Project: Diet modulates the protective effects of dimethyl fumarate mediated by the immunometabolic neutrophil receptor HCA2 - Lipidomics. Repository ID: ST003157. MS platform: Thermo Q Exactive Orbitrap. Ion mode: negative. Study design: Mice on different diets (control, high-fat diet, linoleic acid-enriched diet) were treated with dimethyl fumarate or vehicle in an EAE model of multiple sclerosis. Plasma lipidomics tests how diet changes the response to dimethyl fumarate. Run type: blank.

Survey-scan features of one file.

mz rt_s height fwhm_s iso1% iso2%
673.745 1604 2.3e4 41 - -
1353.750 1604 2.2e4 11 - -
1279.086 1604 2.0e4 14 - -
1307.116 1604 1.9e4 8 - -
959.844 1606 3.7e4 265 - -
1223.024 1606 3.1e4 45 - -
916.630 1606 2.2e4 23 - -
1408.734 1607 2.5e4 15 - -
492.916 1607 2.2e4 51 - -
1109.025 1607 1.9e4 9 - -
1046.323 1607 1.9e4 15 - -
987.799 1608 3.9e4 54 - -
566.901 1608 3.3e4 61 - -
1038.816 1608 3.1e4 61 - -
1065.997 1608 2.9e4 23 - -
1286.767 1608 2.3e4 27 - -
799.824 1608 2.1e4 16 - -
1124.766 1610 3.8e4 36 - -
922.796 1610 2.8e4 36 - -
690.414 1610 2.5e4 27 - -
729.864 1610 2.3e4 15 - -
537.769 1610 2.2e4 12 - -
628.891 1610 2.2e4 29 - -
787.848 1611 3.7e4 12 - -
962.831 1611 3.6e4 85 - -
453.927 1611 2.7e4 72 - -
1044.835 1611 2.6e4 11 - -
838.081 1611 2.5e4 51 - -
935.799 1611 2.4e4 34 - -
933.827 1611 1.9e4 9 - -
742.875 1612 3.8e4 348 - -
1042.807 1612 2.8e4 55 - -
852.818 1614 6.9e4 397 - -
765.876 1614 6.3e4 112 - -
1362.177 1614 2.8e4 8 - -
488.829 1614 2.3e4 24 - -
1407.211 1614 2.1e4 13 - -
469.781 1614 2.0e4 11 - -
500.853 1614 2.0e4 8 - -
1033.814 1614 2.0e4 12 - -
